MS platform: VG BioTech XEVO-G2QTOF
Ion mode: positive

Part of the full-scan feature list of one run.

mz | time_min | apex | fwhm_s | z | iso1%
131.035 | 1.16 | 1.8e2 | 4 | - | -
246.100 | 1.17 | 3.3e2 | 7 | - | -
310.084 | 1.17 | 1.8e2 | 5 | - | -
277.933 | 1.18 | 1.8e2 | 4 | - | -
159.968 | 1.18 | 1.1e2 | 6 | - | -
230.946 | 1.20 | 1.3e2 | 3 | - | -
118.942 | 1.20 | 1.2e2 | 8 | - | -
381.180 | 1.20 | 1.2e2 | 4 | - | -
98.985 | 1.21 | 2.6e2 | 5 | - | -
113.962 | 1.21 | 2.4e2 | 3 | - | -
174.072 | 1.21 | 1.4e2 | 4 | - | -
102.058 | 1.21 | 1.4e2 | 3 | - | -
356.159 | 1.21 | 1.2e2 | 4 | - | -
128.948 | 1.22 | 3.1e2 | 4 | - | -
309.100 | 1.22 | 3.1e2 | 4 | - | -
150.058 | 1.22 | 2.2e2 | 8 | - | -
136.060 | 1.22 | 1.9e2 | 4 | - | -
130.089 | 1.22 | 1.4e2 | 5 | - | -
119.091 | 1.22 | 1.2e2 | 4 | - | -
128.951 | 1.23 | 3.4e2 | 10 | - | -
205.946 | 1.23 | 1.7e2 | 6 | - | -
136.063 | 1.23 | 1.6e2 | 6 | - | -
186.991 | 1.23 | 1.2e2 | 2 | - | -
130.085 | 1.24 | 2.2e2 | 3 | - | -
124.040 | 1.24 | 1.4e2 | 3 | - | -
185.949 | 1.24 | 1.2e2 | 1 | - | -
133.028 | 1.24 | 1.1e2 | 5 | - | -
114.971 | 1.24 | 1.4e2 | 5 | - | -
219.101 | 1.24 | 1.3e2 | 2 | - | -
184.985 | 1.24 | 1.1e2 | 2 | - | -
128.106 | 1.24 | 2.3e2 | 4 | - | -
118.089 | 1.24 | 2.1e2 | 1 | - | -
110.008 | 1.24 | 1.3e2 | 2 | - | -
179.936 | 1.24 | 1.1e2 | 2 | - | -
305.966 | 1.25 | 1.3e2 | 2 | - | -
162.021 | 1.25 | 1.1e2 | 1 | - | -
175.023 | 1.26 | 1.3e2 | 2 | - | -
263.958 | 1.26 | 2.1e2 | 2 | - | -
201.952 | 1.27 | 1.6e2 | 2 | - | -
246.099 | 1.27 | 1.9e2 | 3 | - | -
130.049 | 1.28 | 2.2e2 | 2 | - | -
70.068 | 1.28 | 2.0e2 | 6 | - | -
202.943 | 1.28 | 1.4e2 | 2 | - | -
307.090 | 1.29 | 1.5e2 | 7 | - | -
172.063 | 1.29 | 1.3e2 | 2 | - | -
287.985 | 1.29 | 1.1e2 | 3 | - | -
307.081 | 1.29 | 2.6e2 | 6 | - | -
142.089 | 1.30 | 2.1e2 | 5 | - | -
335.939 | 1.31 | 3.0e2 | 6 | - | -
184.981 | 1.31 | 1.3e2 | 6 | - | -
426.013 | 1.31 | 1.1e2 | 5 | - | -
102.054 | 1.32 | 2.9e2 | 5 | - | -
263.956 | 1.32 | 2.1e2 | 5 | - | -
345.122 | 1.36 | 3.4e2 | 5 | - | -
576.095 | 1.36 | 2.2e2 | 5 | - | -
172.977 | 1.36 | 2.2e2 | 5 | - | -
576.075 | 1.36 | 1.5e2 | 4 | - | -
145.049 | 1.36 | 1.1e2 | 6 | - | -
323.978 | 1.37 | 2.1e2 | 8 | - | -
578.108 | 1.37 | 2.0e2 | 6 | 1 | 58
85.028 | 1.37 | 1.4e2 | 7 | - | -
346.045 | 1.37 | 1.4e2 | 8 | - | -
251.070 | 1.39 | 3.5e2 | 5 | 1 | 16
277.031 | 1.39 | 2.8e2 | 3 | - | -
157.015 | 1.40 | 3.5e2 | 6 | - | -
571.185 | 1.40 | 1.4e2 | 5 | - | -
304.067 | 1.40 | 1.4e2 | 6 | - | -
251.063 | 1.41 | 2.4e2 | 4 | - | -
231.098 | 1.41 | 1.7e2 | 7 | - | -
317.018 | 1.42 | 2.3e2 | 8 | - | -
427.011 | 1.42 | 1.8e2 | 3 | - | -
311.088 | 1.42 | 1.5e2 | 5 | - | -
565.162 | 1.42 | 1.2e2 | 7 | - | -
233.984 | 1.43 | 2.2e2 | 7 | 1 | 21
580.120 | 1.43 | 2.0e2 | 5 | - | -
348.146 | 1.44 | 1.6e2 | 3 | - | -
304.051 | 1.44 | 1.4e2 | 3 | - | -
382.020 | 1.45 | 2.8e2 | 8 | - | -
509.042 | 1.45 | 1.4e2 | 5 | - | -
497.079 | 1.45 | 1.1e2 | 8 | - | -
335.945 | 1.46 | 3.5e2 | 12 | - | -
318.025 | 1.46 | 1.4e2 | 5 | - | -
167.081 | 1.46 | 1.2e2 | 7 | - | -
438.971 | 1.50 | 2.0e2 | 11 | - | -
143.958 | 1.51 | 1.5e2 | 8 | - | -
175.023 | 1.52 | 3.2e2 | 9 | - | -
335.933 | 1.52 | 3.0e2 | 8 | - | -
291.951 | 1.53 | 2.8e2 | 3 | - | -
116.068 | 1.53 | 1.6e2 | 4 | - | -
128.108 | 1.53 | 1.2e2 | 4 | - | -
242.981 | 1.53 | 1.1e2 | 2 | - | -
162.075 | 1.53 | 1.2e2 | 10 | - | -
437.961 | 1.54 | 2.9e2 | 3 | - | -
215.017 | 1.54 | 1.6e2 | 4 | - | -
437.980 | 1.54 | 3.5e2 | 2 | - | -
256.127 | 1.55 | 2.1e2 | 4 | - | -
128.948 | 1.56 | 3.0e2 | 2 | - | -
116.072 | 1.56 | 1.5e2 | 9 | - | -
130.023 | 1.56 | 1.3e2 | 2 | - | -
96.961 | 1.56 | 1.2e2 | 2 | - | -
201.957 | 1.57 | 2.4e2 | 3 | - | -
156.962 | 1.57 | 1.1e2 | 3 | - | -
128.952 | 1.58 | 3.1e2 | 6 | - | -
120.065 | 1.58 | 1.6e2 | 2 | - | -
189.038 | 1.58 | 1.5e2 | 5 | - | -
332.556 | 1.58 | 1.1e2 | 3 | - | -
228.967 | 1.58 | 1.5e2 | 5 | - | -
188.091 | 1.58 | 1.2e2 | 3 | - | -
256.132 | 1.58 | 1.9e2 | 3 | - | -
428.034 | 1.58 | 1.6e2 | 4 | - | -
113.961 | 1.59 | 2.0e2 | 2 | - | -
123.053 | 1.59 | 1.6e2 | 1 | - | -
524.052 | 1.59 | 1.3e2 | 6 | - | -
172.059 | 1.59 | 1.6e2 | 6 | - | -
143.956 | 1.59 | 1.6e2 | 9 | - | -
190.070 | 1.60 | 2.7e2 | 6 | - | -
263.952 | 1.60 | 1.8e2 | 2 | - | -
277.023 | 1.60 | 1.8e2 | 1 | - | -
246.093 | 1.61 | 1.8e2 | 3 | - | -
182.985 | 1.61 | 1.3e2 | 20 | - | -
179.045 | 1.62 | 1.5e2 | 3 | - | -
186.957 | 1.64 | 1.6e2 | 4 | - | -
184.983 | 1.64 | 1.2e2 | 4 | - | -
98.984 | 1.65 | 1.8e2 | 3 | - | -
277.035 | 1.65 | 1.2e2 | 5 | - | -
123.056 | 1.66 | 1.6e2 | 4 | - | -
230.992 | 1.66 | 2.9e2 | 2 | - | -
113.965 | 1.66 | 1.9e2 | 4 | - | -
116.070 | 1.66 | 1.8e2 | 5 | - | -
153.127 | 1.66 | 1.5e2 | 6 | - | -
111.009 | 1.66 | 1.4e2 | 5 | - | -
128.949 | 1.67 | 3.3e2 | 1 | - | -
142.956 | 1.67 | 1.1e2 | 2 | - | -
148.060 | 1.68 | 2.1e2 | 9 | - | -
143.953 | 1.68 | 1.4e2 | 3 | - | -
157.012 | 1.68 | 2.4e2 | 2 | - | -
172.063 | 1.68 | 1.8e2 | 2 | - | -
335.931 | 1.69 | 1.3e2 | 3 | - | -
98.981 | 1.69 | 1.1e2 | 5 | - | -
148.065 | 1.70 | 1.7e2 | 1 | - | -
277.031 | 1.70 | 1.3e2 | 2 | - | -
157.008 | 1.70 | 1.8e2 | 1 | - | -
128.950 | 1.70 | 3.1e2 | 6 | - | -
190.074 | 1.70 | 2.6e2 | 2 | - | -
182.078 | 1.70 | 2.2e2 | 2 | - | -
248.035 | 1.70 | 1.2e2 | 1 | - | -
201.955 | 1.70 | 1.2e2 | 2 | - | -
251.136 | 1.71 | 1.1e2 | 3 | - | -
186.956 | 1.71 | 1.6e2 | 1 | - | -
165.057 | 1.71 | 1.6e2 | 1 | - | -
111.080 | 1.72 | 1.2e2 | 2 | - | -
308.086 | 1.72 | 3.4e2 | 2 | - | -
190.067 | 1.72 | 3.0e2 | 2 | - | -
244.083 | 1.72 | 1.7e2 | 2 | - | -
172.059 | 1.72 | 1.7e2 | 2 | - | -
123.051 | 1.72 | 1.1e2 | 3 | - | -
159.965 | 1.73 | 1.5e2 | 7 | - | -
111.010 | 1.73 | 1.2e2 | 1 | - | -
84.045 | 1.74 | 1.4e2 | 3 | - | -
147.027 | 1.74 | 1.4e2 | 1 | - | -
171.992 | 1.74 | 1.2e2 | 5 | - | -
111.077 | 1.74 | 1.1e2 | 2 | - | -
264.103 | 1.75 | 1.3e2 | 3 | - | -
124.993 | 1.75 | 1.2e2 | 2 | - | -
166.055 | 1.75 | 1.2e2 | 2 | - | -
230.982 | 1.76 | 3.3e2 | 5 | - | -
113.033 | 1.76 | 3.1e2 | 2 | - | -
130.051 | 1.76 | 2.8e2 | 2 | - | -
330.057 | 1.76 | 2.7e2 | 2 | - | -
217.950 | 1.76 | 1.9e2 | 4 | - | -
289.970 | 1.76 | 1.5e2 | 5 | - | -
169.975 | 1.76 | 1.2e2 | 4 | - | -
168.982 | 1.76 | 1.6e2 | 2 | - | -
189.955 | 1.76 | 1.6e2 | 5 | - | -
277.070 | 1.76 | 1.5e2 | 2 | - | -
143.958 | 1.76 | 1.4e2 | 4 | - | -
110.022 | 1.76 | 1.1e2 | 7 | - | -
407.998 | 1.77 | 1.5e2 | 4 | - | -
149.930 | 1.77 | 1.5e2 | 5 | - | -
170.066 | 1.77 | 1.1e2 | 4 | - | -
213.978 | 1.77 | 2.3e2 | 5 | - | -
247.128 | 1.78 | 2.2e2 | 6 | - | -
184.982 | 1.78 | 1.1e2 | 4 | - | -
116.071 | 1.81 | 3.2e2 | 11 | - | -
484.114 | 1.81 | 1.6e2 | 5 | - | -
170.043 | 1.81 | 1.2e2 | 3 | - | -
247.133 | 1.81 | 1.2e2 | 6 | - | -
613.162 | 1.82 | 1.9e2 | 4 | - | -
166.072 | 1.82 | 1.8e2 | 6 | - | -
328.125 | 1.82 | 1.7e2 | 3 | - | -
171.993 | 1.82 | 1.7e2 | 1 | - | -
186.959 | 1.82 | 1.5e2 | 4 | - | -
170.050 | 1.82 | 1.2e2 | 4 | - | -
133.102 | 1.83 | 1.7e2 | 5 | - | -
355.071 | 1.83 | 1.5e2 | 6 | - | -
346.056 | 1.83 | 2.0e2 | 2 | - | -
184.986 | 1.83 | 1.1e2 | 2 | - | -
316.069 | 1.84 | 1.1e2 | 3 | - | -
182.985 | 1.86 | 3.1e2 | 4 | - | -
318.114 | 1.86 | 1.1e2 | 4 | - | -
186.959 | 1.87 | 2.2e2 | 2 | - | -
110.020 | 1.90 | 2.0e2 | 5 | - | -
113.963 | 1.90 | 1.8e2 | 4 | - | -
129.018 | 1.90 | 2.2e2 | 3 | - | -
132.085 | 1.90 | 1.2e2 | 3 | - | -
405.096 | 1.90 | 1.1e2 | 6 | - | -
159.959 | 1.91 | 1.1e2 | 4 | - | -
186.074 | 1.92 | 2.1e2 | 4 | - | -
96.961 | 1.92 | 1.2e2 | 5 | - | -
169.976 | 1.92 | 2.7e2 | 4 | - | -
171.990 | 1.92 | 1.3e2 | 5 | - | -
138.050 | 1.95 | 1.7e2 | 5 | - | -
169.970 | 1.96 | 1.5e2 | 5 | - | -
154.988 | 1.96 | 1.5e2 | 3 | - | -
142.127 | 1.96 | 1.2e2 | 5 | - | -
116.051 | 1.96 | 2.7e2 | 1 | - | -
308.088 | 1.96 | 2.5e2 | 4 | - | -
111.018 | 1.96 | 1.9e2 | 7 | - | -
204.985 | 1.96 | 1.9e2 | 5 | - | -
165.052 | 1.96 | 1.9e2 | 1 | - | -
325.141 | 1.96 | 2.8e2 | 5 | - | -
114.057 | 1.97 | 1.3e2 | 4 | - | -
193.067 | 1.98 | 3.5e2 | 4 | - | -
353.091 | 1.98 | 2.4e2 | 2 | - | -
189.125 | 1.98 | 1.2e2 | 2 | - | -
188.090 | 1.98 | 3.3e2 | 5 | - | -
140.108 | 1.98 | 2.6e2 | 3 | - | -
201.133 | 1.98 | 1.9e2 | 4 | - | -
467.055 | 1.99 | 2.5e2 | 7 | 1 | 24
130.969 | 1.99 | 2.5e2 | 4 | - | -
111.044 | 1.99 | 1.5e2 | 3 | - | -
123.042 | 1.99 | 1.2e2 | 3 | - | -
128.946 | 1.99 | 2.1e2 | 5 | - | -
426.027 | 2.00 | 3.0e2 | 4 | - | -
180.087 | 2.00 | 2.2e2 | 4 | - | -
412.073 | 2.00 | 1.9e2 | 5 | - | -
337.090 | 2.01 | 2.9e2 | 4 | - | -
165.055 | 2.01 | 2.1e2 | 3 | - | -
147.064 | 2.01 | 1.8e2 | 9 | - | -
166.088 | 2.01 | 1.1e2 | 2 | - | -
203.079 | 2.01 | 3.4e2 | 3 | - | -
175.087 | 2.02 | 2.9e2 | 4 | - | -
217.071 | 2.02 | 1.8e2 | 2 | - | -
184.983 | 2.02 | 1.6e2 | 2 | - | -
409.060 | 2.02 | 1.4e2 | 3 | - | -
111.021 | 2.03 | 2.3e2 | 2 | - | -
409.055 | 2.03 | 2.0e2 | 3 | - | -
426.024 | 2.03 | 3.0e2 | 4 | - | -
221.091 | 2.03 | 2.8e2 | 2 | - | -
356.098 | 2.03 | 1.8e2 | 3 | - | -
110.019 | 2.04 | 2.1e2 | 2 | - | -
327.107 | 2.04 | 1.2e2 | 2 | - | -
605.238 | 2.04 | 2.2e2 | 2 | - | -
129.054 | 2.05 | 1.9e2 | 3 | - | -
186.956 | 2.05 | 3.4e2 | 2 | - | -
209.091 | 2.05 | 1.3e2 | 3 | - | -
157.049 | 2.06 | 2.0e2 | 4 | - | -
111.018 | 2.06 | 1.6e2 | 1 | - | -
96.960 | 2.06 | 1.3e2 | 1 | - | -
371.146 | 2.06 | 2.4e2 | 2 | - | -
305.061 | 2.06 | 1.6e2 | 4 | - | -
313.092 | 2.06 | 1.6e2 | 1 | - | -
184.987 | 2.06 | 1.2e2 | 2 | - | -
318.044 | 2.06 | 1.2e2 | 2 | - | -
129.018 | 2.06 | 1.2e2 | 1 | - | -
182.984 | 2.07 | 3.5e2 | 5 | - | -
166.087 | 2.07 | 3.2e2 | 1 | - | -
308.090 | 2.07 | 2.6e2 | 2 | - | -
144.064 | 2.07 | 2.3e2 | 2 | - | -
148.059 | 2.07 | 2.2e2 | 3 | - | -
153.038 | 2.07 | 1.5e2 | 3 | - | -
145.050 | 2.07 | 1.4e2 | 2 | - | -
426.018 | 2.07 | 1.1e2 | 1 | - | -
85.027 | 2.07 | 1.1e2 | 1 | - | -
318.038 | 2.07 | 2.1e2 | 2 | - | -
144.069 | 2.07 | 1.7e2 | 3 | - | -
291.088 | 2.07 | 1.6e2 | 2 | - | -
353.085 | 2.07 | 1.6e2 | 3 | - | -
271.083 | 2.07 | 1.4e2 | 1 | - | -
120.079 | 2.07 | 1.3e2 | 4 | - | -
184.983 | 2.08 | 1.6e2 | 2 | - | -
166.089 | 2.08 | 2.2e2 | 3 | - | -
166.071 | 2.08 | 1.8e2 | 2 | - | -
113.967 | 2.08 | 1.8e2 | 1 | - | -
199.985 | 2.09 | 1.4e2 | 2 | - | -
298.113 | 2.09 | 1.3e2 | 3 | - | -
156.964 | 2.09 | 1.1e2 | 2 | - | -
111.985 | 2.09 | 1.1e2 | 4 | - | -
169.976 | 2.11 | 3.1e2 | 5 | - | -
209.048 | 2.11 | 2.1e2 | 4 | - | -
130.048 | 2.11 | 1.4e2 | 4 | - | -
171.993 | 2.12 | 2.8e2 | 6 | - | -
129.015 | 2.12 | 1.2e2 | 2 | - | -
130.004 | 2.13 | 1.3e2 | 4 | - | -
113.963 | 2.13 | 1.8e2 | 5 | - | -
300.146 | 2.13 | 1.8e2 | 2 | - | -
171.991 | 2.14 | 2.7e2 | 4 | - | -
272.077 | 2.14 | 2.5e2 | 2 | - | -
307.083 | 2.15 | 2.3e2 | 4 | - | -
186.982 | 2.15 | 1.5e2 | 2 | - | -
173.075 | 2.15 | 1.2e2 | 1 | - | -
150.074 | 2.16 | 3.1e2 | 3 | - | -
127.571 | 2.16 | 1.5e2 | 3 | - | -
156.965 | 2.16 | 1.4e2 | 4 | - | -
186.957 | 2.16 | 3.0e2 | 3 | - | -
154.989 | 2.16 | 2.0e2 | 2 | - | -
193.065 | 2.16 | 2.0e2 | 2 | - | -
321.098 | 2.17 | 2.1e2 | 2 | - | -
163.034 | 2.17 | 1.6e2 | 1 | - | -
199.988 | 2.17 | 1.2e2 | 1 | - | -
184.986 | 2.18 | 1.6e2 | 2 | - | -
321.091 | 2.18 | 1.6e2 | 2 | - | -
411.068 | 2.18 | 2.3e2 | 1 | 1 | 26
95.048 | 2.18 | 1.1e2 | 2 | - | -
139.040 | 2.19 | 2.1e2 | 2 | - | -
163.044 | 2.19 | 2.0e2 | 2 | - | -
89.506 | 2.19 | 1.5e2 | 1 | - | -
139.037 | 2.19 | 2.7e2 | 2 | - | -
129.054 | 2.19 | 2.0e2 | 2 | - | -
129.019 | 2.19 | 1.8e2 | 1 | - | -
147.067 | 2.19 | 1.7e2 | 4 | - | -
166.088 | 2.20 | 2.2e2 | 2 | - | -
443.155 | 2.20 | 1.5e2 | 1 | - | -
371.101 | 2.20 | 1.5e2 | 1 | - | -
110.020 | 2.21 | 2.6e2 | 3 | - | -
467.051 | 2.21 | 2.2e2 | 2 | - | -
271.069 | 2.21 | 1.2e2 | 1 | - | -
106.066 | 2.21 | 2.7e2 | 1 | - | -
327.113 | 2.21 | 1.5e2 | 3 | - | -
371.105 | 2.21 | 1.2e2 | 2 | - | -
353.086 | 2.21 | 1.1e2 | 2 | - | -
251.139 | 2.21 | 3.0e2 | 2 | - | -
157.044 | 2.21 | 1.5e2 | 2 | - | -
356.106 | 2.21 | 1.4e2 | 4 | - | -
130.050 | 2.22 | 1.2e2 | 2 | - | -
206.049 | 2.23 | 3.5e2 | 2 | - | -
355.112 | 2.23 | 2.3e2 | 1 | - | -
159.963 | 2.23 | 1.4e2 | 4 | - | -
184.983 | 2.23 | 1.2e2 | 6 | - | -
102.033 | 2.23 | 1.1e2 | 2 | - | -
129.055 | 2.23 | 1.4e2 | 1 | - | -
188.128 | 2.23 | 2.2e2 | 3 | - | -
371.090 | 2.23 | 1.3e2 | 1 | - | -
110.022 | 2.24 | 2.6e2 | 3 | - | -
84.044 | 2.24 | 2.0e2 | 4 | - | -
308.089 | 2.24 | 1.9e2 | 3 | - | -
199.990 | 2.24 | 1.7e2 | 7 | - | -
163.037 | 2.24 | 2.8e2 | 2 | - | -
113.965 | 2.24 | 2.1e2 | 2 | - | -
148.061 | 2.24 | 1.7e2 | 1 | - | -
112.016 | 2.25 | 1.6e2 | 1 | - | -
154.990 | 2.25 | 2.2e2 | 2 | - | -
163.039 | 2.26 | 3.5e2 | 5 | - | -
107.050 | 2.27 | 1.4e2 | 4 | - | -
121.063 | 2.27 | 1.2e2 | 3 | - | -
182.989 | 2.30 | 1.3e2 | 5 | - | -
111.017 | 2.30 | 1.6e2 | 4 | - | -
138.091 | 2.30 | 1.4e2 | 5 | - | -
199.987 | 2.31 | 1.7e2 | 5 | - | -
135.072 | 2.31 | 1.6e2 | 4 | - | -
135.063 | 2.31 | 1.1e2 | 5 | - | -
169.978 | 2.32 | 3.3e2 | 4 | - | -
113.962 | 2.32 | 1.2e2 | 4 | - | -
206.051 | 2.32 | 1.4e2 | 4 | - | -
230.946 | 2.32 | 1.2e2 | 1 | - | -
158.068 | 2.33 | 2.1e2 | 2 | - | -
165.055 | 2.33 | 1.6e2 | 3 | - | -
283.075 | 2.33 | 1.1e2 | 2 | - | -
186.959 | 2.34 | 2.4e2 | 2 | - | -
251.140 | 2.34 | 1.8e2 | 2 | - | -
415.099 | 2.34 | 1.5e2 | 2 | - | -
210.113 | 2.34 | 1.3e2 | 2 | - | -
112.018 | 2.34 | 1.2e2 | 3 | - | -
136.113 | 2.35 | 2.6e2 | 1 | - | -
113.962 | 2.36 | 2.0e2 | 2 | - | -
153.129 | 2.36 | 1.5e2 | 1 | - | -
158.005 | 2.36 | 1.4e2 | 1 | - | -
202.948 | 2.36 | 3.5e2 | 2 | - | -
120.083 | 2.36 | 3.3e2 | 2 | - | -
111.021 | 2.37 | 3.1e2 | 8 | - | -
199.990 | 2.37 | 2.4e2 | 1 | - | -
154.989 | 2.37 | 2.0e2 | 5 | - | -
195.124 | 2.37 | 1.2e2 | 2 | - | -
154.992 | 2.37 | 1.4e2 | 2 | - | -
159.967 | 2.38 | 1.4e2 | 4 | - | -
153.090 | 2.38 | 1.1e2 | 2 | - | -
197.084 | 2.38 | 1.1e2 | 1 | - | -
219.135 | 2.38 | 2.0e2 | 3 | - | -
89.506 | 2.38 | 1.6e2 | 1 | - | -
182.983 | 2.39 | 2.7e2 | 5 | - | -
199.985 | 2.39 | 2.0e2 | 1 | - | -
331.084 | 2.39 | 1.6e2 | 2 | - | -
158.002 | 2.39 | 1.5e2 | 2 | - | -
384.108 | 2.39 | 1.3e2 | 1 | - | -
220.124 | 2.40 | 2.0e2 | 1 | - | -
130.055 | 2.40 | 1.4e2 | 1 | - | -
148.062 | 2.40 | 1.8e2 | 3 | - | -
307.083 | 2.40 | 1.6e2 | 11 | - | -
113.061 | 2.40 | 1.4e2 | 1 | - | -
131.071 | 2.40 | 1.1e2 | 2 | - | -
